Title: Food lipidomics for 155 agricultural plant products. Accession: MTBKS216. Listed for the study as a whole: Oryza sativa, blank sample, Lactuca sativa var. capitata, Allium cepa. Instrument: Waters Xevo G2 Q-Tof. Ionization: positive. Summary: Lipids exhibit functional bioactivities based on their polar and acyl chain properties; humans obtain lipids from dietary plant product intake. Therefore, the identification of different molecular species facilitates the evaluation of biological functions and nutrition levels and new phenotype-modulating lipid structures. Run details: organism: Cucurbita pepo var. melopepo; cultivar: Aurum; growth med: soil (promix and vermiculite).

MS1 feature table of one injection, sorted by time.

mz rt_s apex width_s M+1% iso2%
774.580 189 6.4e2 8 - -
333.256 190 1.5e3 10 - -
800.538 190 1.0e3 13 - -
816.547 190 9.0e2 18 - -
851.572 190 7.5e2 9 - -
430.302 190 3.8e2 13 - -
757.536 190 3.4e2 10 - -
338.259 192 1.4e3 12 - -
190.959 192 8.6e2 9 - -
797.561 192 6.3e2 11 - -
842.528 192 5.2e2 8 - -
713.487 192 2.9e2 16 - -
414.305 192 2.8e2 5 - -
423.798 193 1.2e3 8 - -
408.768 193 8.4e2 8 - -
431.797 193 7.3e2 9 - -
817.532 193 6.4e2 12 - -
732.552 193 5.9e2 7 - -
771.540 193 5.8e2 14 - -
819.569 193 5.5e2 8 - -
689.488 193 4.4e2 9 - -
322.269 194 1.5e3 8 - -
142.027 194 9.5e2 6 - -
797.545 194 4.8e2 10 - -
573.493 194 3.0e2 15 - -
1167.884 196 1.4e3 11 - -
598.411 196 8.8e2 16 - -
690.514 196 5.0e2 11 - -
776.534 196 4.1e2 5 - -
805.527 196 3.8e2 7 - -
822.555 196 3.3e2 16 - -
802.567 197 1.3e3 7 - -
1310.538 197 1.2e3 5 - -
1310.344 197 9.1e2 5 - -
790.553 197 8.5e2 12 - -
776.582 197 7.8e2 9 - -
720.494 197 6.2e2 3 - -
787.533 197 2.9e2 5 - -
1310.737 198 1.5e3 7 - -
1310.945 198 1.1e3 3 - -
389.133 198 8.2e2 3 - -
774.567 198 7.2e2 12 - -
306.278 198 3.6e2 5 - -
571.475 198 3.6e2 5 - -
835.549 198 2.9e2 9 - -
712.503 198 8.4e2 3 - -
118.085 198 3.1e2 23 - -
789.474 199 8.3e2 3 - -
409.377 199 8.1e2 5 - -
701.488 199 6.0e2 10 - -
589.481 199 4.2e2 7 - -
142.025 199 4.1e2 4 - -
861.604 199 4.0e2 11 - -
798.529 199 3.4e2 7 - -
813.585 199 3.2e2 6 - -
828.577 200 7.9e2 8 - -
425.808 200 7.6e2 10 - -
756.558 200 6.8e2 14 - -
741.493 200 4.6e2 12 - -
819.558 201 1.5e3 5 - -
798.567 201 1.1e3 7 - -
852.605 201 8.2e2 10 48 -
811.575 201 7.4e2 12 - -
710.474 201 6.8e2 13 - -
405.283 201 4.4e2 5 - -
587.437 203 7.7e2 16 - -
322.772 203 7.6e2 11 - -
392.772 205 1.2e3 14 - -
333.264 205 1.0e3 13 - -
714.510 205 7.8e2 18 - -
188.957 205 7.8e2 45 - -
796.533 205 6.4e2 15 - -
1311.543 206 4.6e2 12 - -
708.476 208 1.4e3 8 - -
722.470 208 5.1e2 11 - -
808.567 212 4.3e2 14 - -
184.073 214 1.4e3 8 - -
803.541 217 6.3e2 10 - -
713.512 219 5.1e2 15 - -
788.536 221 1.1e3 15 - -
391.281 221 1.1e3 21 - -
188.960 221 7.1e2 24 - -
1501.018 223 1.4e3 11 - -
1427.008 230 9.7e2 17 - -
1452.019 230 5.9e2 24 - -
786.573 232 1.1e3 24 57 -
424.789 232 1.1e3 13 - -
1500.035 232 7.2e2 13 - -
1486.061 234 5.4e2 11 - -
1509.073 234 5.3e2 13 - -
736.498 238 4.0e2 15 - -
1531.076 240 1.2e3 8 - -
1517.100 240 1.2e3 13 - -
190.954 240 4.8e2 28 - -
840.624 242 1.4e3 13 - -
687.476 245 1.1e3 21 - -
1560.111 245 9.7e2 15 - -
1458.041 245 4.7e2 28 - -
414.303 247 1.3e3 11 - -
840.591 247 8.5e2 15 - -
553.437 247 7.0e2 30 - -
603.532 249 9.3e2 23 - -
184.078 249 6.9e2 9 - -
1499.085 251 1.4e3 7 - -
1459.058 251 3.6e2 15 - -
554.514 253 1.2e3 11 - -
1502.092 253 7.1e2 17 - -
188.963 253 4.6e2 15 - -
754.528 255 1.3e3 8 - -
149.027 255 3.2e2 23 - -
1500.103 257 1.5e3 17 - -
710.474 257 6.8e2 15 - -
692.511 257 3.5e2 15 - -
427.379 257 3.2e2 23 - -
1500.085 259 1.1e3 17 - -
1540.138 261 1.1e3 15 64 -
806.569 261 1.1e3 11 - -
786.497 261 1.0e3 11 - -
967.604 266 5.8e2 10 - -
922.506 270 1.4e3 8 - -
907.675 270 1.3e3 12 - -
965.573 270 1.1e3 14 69 -
951.515 270 1.0e3 10 - -
905.582 270 6.6e2 14 - -
897.681 272 1.4e3 9 - -
967.545 274 1.2e3 6 - -
708.549 274 8.3e2 12 - -
335.264 274 8.0e2 16 - -
708.568 274 5.0e2 16 - -
969.545 274 3.9e2 10 - -
993.645 276 7.6e2 10 - -
995.639 276 3.9e2 17 - -
190.959 277 6.6e2 33 - -
170.129 277 4.8e2 15 - -
816.616 277 3.7e2 14 - -
844.652 279 1.0e3 6 - -
811.612 279 8.3e2 12 - -
790.616 279 6.9e2 10 - -
607.517 279 6.7e2 12 - -
710.467 279 5.3e2 15 - -
167.035 279 5.1e2 10 - -
773.603 279 3.9e2 16 - -
905.568 280 1.4e3 15 - -
595.523 280 8.7e2 19 - -
658.541 280 8.4e2 10 - -
815.628 280 7.0e2 17 - -
911.543 280 5.7e2 15 - -
693.447 282 4.7e2 11 - -
897.665 282 4.1e2 6 - -
734.568 282 3.9e2 13 - -
886.552 283 1.0e3 17 - -
919.575 283 5.3e2 7 - -
925.533 283 3.0e2 20 - -
742.504 283 2.9e2 15 - -
678.568 285 8.5e2 6 - -
910.691 285 6.4e2 10 - -
802.632 287 7.3e2 10 - -
570.439 289 1.5e3 12 40 -
551.419 289 1.0e3 14 - -
819.678 289 6.4e2 8 - -
963.608 289 3.0e2 13 - -
171.152 289 2.9e2 13 - -
460.449 292 8.8e2 7 - -
715.517 292 3.3e2 14 - -
688.488 293 1.1e3 23 - -
746.561 293 8.9e2 8 - -
675.558 293 6.2e2 7 - -
762.563 293 4.6e2 7 - -
167.034 293 4.5e2 9 - -
810.602 293 3.7e2 9 - -
950.573 295 1.3e3 5 - -
896.669 295 9.0e2 9 - -
188.959 295 8.8e2 13 - -
887.565 295 7.3e2 20 - -
600.507 295 6.7e2 8 - -
864.563 295 3.1e2 6 - -
949.600 295 1.2e3 15 - -
842.681 295 1.2e3 5 - -
712.493 295 7.6e2 33 - -
763.606 295 5.3e2 14 - -
914.491 295 3.6e2 4 - -
714.498 296 9.7e2 6 - -
585.524 296 7.0e2 3 - -
905.573 296 5.6e2 3 - -
648.549 296 5.3e2 11 - -
207.160 296 4.9e2 7 - -
888.555 296 4.4e2 12 - -
118.087 296 3.4e2 7 - -
661.561 297 7.7e2 3 - -
568.419 297 7.1e2 20 - -
781.641 297 6.8e2 7 - -
924.729 297 5.7e2 5 - -
821.628 297 3.6e2 5 - -
392.281 297 3.3e2 7 - -
871.666 298 1.2e3 7 43 -
279.159 298 5.3e2 4 - -
601.524 298 3.8e2 7 - -
129.102 298 2.8e2 7 - -
924.703 299 8.0e2 8 - -
533.459 299 8.0e2 3 - -
998.721 299 7.4e2 4 74 -
657.576 299 5.5e2 7 - -
605.515 299 5.3e2 4 - -
209.081 299 2.9e2 20 - -
552.435 299 8.8e2 4 - -
710.491 299 5.2e2 7 - -
828.638 299 4.2e2 4 - -
549.493 299 4.1e2 6 - -
623.552 300 1.5e3 6 - -
641.550 300 4.7e2 3 - -
852.656 300 1.4e3 6 60 -
658.585 300 6.0e2 5 - -
167.038 300 4.6e2 3 - -
1018.748 300 4.1e2 7 - -
935.720 300 3.6e2 13 - -
1021.680 301 1.2e3 7 - -
769.575 301 8.6e2 8 - -
811.595 301 5.6e2 5 - -
624.554 303 1.2e3 7 - -
669.622 303 9.5e2 4 - -
149.023 303 8.4e2 13 - -
688.478 303 8.0e2 15 - -
887.581 303 6.8e2 11 - -
170.130 303 6.4e2 17 - -
977.600 303 6.0e2 5 - -
440.448 303 5.9e2 6 43 -
868.630 303 4.8e2 12 - -
666.564 303 3.9e2 7 - -
715.501 303 3.0e2 4 - -
263.237 304 1.3e3 4 - -
568.439 304 1.0e3 6 - -
598.440 304 6.7e2 6 - -
710.462 304 4.7e2 10 - -
714.518 304 4.4e2 7 - -
701.426 304 3.1e2 5 - -
688.493 305 1.5e3 8 - -
149.932 305 6.8e2 10 - -
783.586 305 4.5e2 12 - -
762.606 305 3.6e2 7 - -
536.476 306 3.8e2 8 - -
856.589 306 3.6e2 12 - -
612.480 306 3.0e2 9 - -
671.457 306 2.9e2 13 - -
924.511 306 1.1e3 6 - -
708.624 306 4.2e2 8 - -
843.605 308 1.1e3 18 71 -
707.637 308 8.9e2 5 - -
857.621 308 5.7e2 9 - -
573.489 308 4.5e2 13 - -
715.515 308 3.8e2 5 - -
815.639 309 1.5e3 6 - -
1214.845 309 8.3e2 4 - -
711.485 309 3.4e2 11 - -
1551.142 310 9.2e2 4 - -
1095.756 310 8.5e2 6 - -
804.643 310 7.4e2 6 - -
1466.008 310 4.6e2 5 - -
190.963 311 5.8e2 6 - -
1341.805 312 1.4e3 7 - -
895.688 313 1.6e3 9 - -
910.519 313 5.1e2 7 - -
616.256 313 4.0e2 5 - -
536.441 313 2.9e2 5 - -
615.243 314 1.0e3 9 - -
981.529 314 4.8e2 10 - -
580.543 317 8.4e2 9 - -
778.523 319 1.1e3 11 - -
612.491 319 7.6e2 9 - -
1565.004 319 4.5e2 13 - -
792.562 319 3.1e2 11 - -
857.619 321 1.4e3 6 - -
780.548 321 1.4e3 17 48 -
842.607 321 1.3e3 15 - -
844.590 321 8.1e2 22 - -
391.282 323 1.2e3 30 - -
932.594 323 9.0e2 14 - -
714.505 323 7.7e2 17 48 -
460.372 323 6.4e2 10 - -
167.035 323 4.1e2 26 - -
640.610 324 1.4e3 10 - -
891.547 324 9.9e2 12 - -
874.542 324 6.2e2 13 - -
710.499 324 5.2e2 11 - -
553.505 324 2.8e2 9 - -
191.108 326 8.8e2 8 - -
697.657 326 8.5e2 10 - -
569.433 326 6.8e2 20 - -
669.418 326 5.6e2 13 - -
747.610 326 4.9e2 14 - -
768.644 326 4.3e2 12 - -
562.537 326 3.9e2 15 - -
797.598 326 3.9e2 12 - -
443.366 326 3.4e2 9 - -
748.624 328 1.0e3 11 - -
891.501 328 6.4e2 12 - -
714.518 328 6.0e2 20 - -
686.603 328 5.2e2 8 - -
496.478 328 4.4e2 14 - -
953.582 330 1.3e3 8 - -
803.621 330 6.2e2 12 - -
580.533 330 4.4e2 9 - -
844.604 333 8.2e2 12 - -
915.521 333 6.5e2 11 - -
951.554 333 6.4e2 12 - -
916.532 333 6.1e2 13 - -
792.549 333 3.2e2 9 - -
479.445 334 1.3e3 21 32 -
603.533 334 6.3e2 7 - -
1534.158 336 1.3e3 6 - -
568.427 336 1.1e3 10 - -
463.484 336 8.7e2 8 - -
862.652 336 5.6e2 8 - -
903.554 336 3.5e2 12 - -
952.728 337 1.4e3 5 - -
779.534 337 1.2e3 40 - -
190.960 337 7.7e2 37 - -
943.563 337 4.8e2 11 - -
671.465 337 4.6e2 16 - -
787.593 337 4.5e2 13 - -
387.258 337 3.6e2 11 - -
425.283 337 3.2e2 17 - -
405.275 337 3.2e2 18 - -
915.555 338 1.5e3 13 90 -
423.273 338 1.5e3 12 - -
149.933 338 9.9e2 18 - -
1003.748 338 7.4e2 12 - -
1193.844 338 5.5e2 12 - -
946.560 338 4.4e2 11 - -
838.623 338 3.2e2 16 - -
683.545 339 9.6e2 8 - -
716.528 339 5.2e2 18 - -
811.605 339 5.1e2 12 - -
761.589 339 4.7e2 13 - -
691.513 339 2.9e2 16 - -
811.629 341 5.1e2 15 - -
792.559 341 3.3e2 10 - -
704.611 342 1.2e3 7 55 -
147.933 342 9.0e2 34 - -
817.691 342 7.5e2 13 - -
711.473 342 3.8e2 6 - -
759.568 344 1.3e3 18 - -
1070.772 344 1.2e3 4 - -
848.608 344 8.4e2 9 - -
839.627 344 4.5e2 23 - -
574.491 344 3.9e2 9 - -
279.159 344 3.2e2 10 - -
895.705 345 1.1e3 7 - -
884.669 345 9.6e2 4 - -
188.961 345 9.2e2 18 - -
614.570 347 1.4e3 7 - -
785.590 347 8.4e2 15 - -
748.679 347 6.6e2 7 - -
708.641 347 5.9e2 14 - -
848.567 347 3.4e2 17 - -
1058.736 348 9.8e2 12 - -
1094.805 348 8.1e2 9 - -
817.670 348 8.1e2 16 - -
903.558 348 5.4e2 9 - -
708.672 348 3.7e2 9 - -
1026.751 348 2.8e2 12 - -
514.522 349 1.0e3 6 - -
690.502 349 9.2e2 16 - -
884.635 349 6.9e2 31 88 -
812.654 349 6.9e2 12 - -
573.489 349 5.5e2 32 - -
448.837 349 5.4e2 7 - -
714.502 349 4.9e2 9 - -
712.678 351 8.2e2 16 - -
836.642 351 7.9e2 8 66 -
577.521 351 7.4e2 5 - -
795.649 351 5.8e2 8 - -
1020.777 351 5.5e2 8 - -
869.676 353 1.5e3 19 - -
785.573 353 6.9e2 14 - -
902.543 353 6.0e2 12 - -
861.072 353 5.7e2 11 - -
536.438 353 5.5e2 15 - -
575.505 353 5.4e2 11 - -
816.713 353 5.1e2 9 - -
149.020 353 4.5e2 12 - -
392.285 353 3.4e2 9 - -
885.545 353 3.4e2 14 - -
839.664 354 1.5e3 8 - -
870.634 354 1.5e3 14 - -
640.584 354 7.1e2 8 - -
692.662 354 6.3e2 10 - -
861.649 356 1.1e3 8 - -
170.129 356 8.8e2 47 - -
147.933 357 1.2e3 21 - -
523.514 357 7.0e2 9 - -
864.663 357 2.9e2 10 - -
886.718 359 1.3e3 13 - -
425.286 359 1.3e3 13 - -
1028.777 359 1.2e3 10 73 -
656.570 359 9.8e2 7 - -
896.674 359 6.9e2 13 - -
797.650 359 4.2e2 8 - -
896.547 359 3.7e2 16 - -
820.696 361 1.1e3 11 - -
782.560 361 8.9e2 7 - -
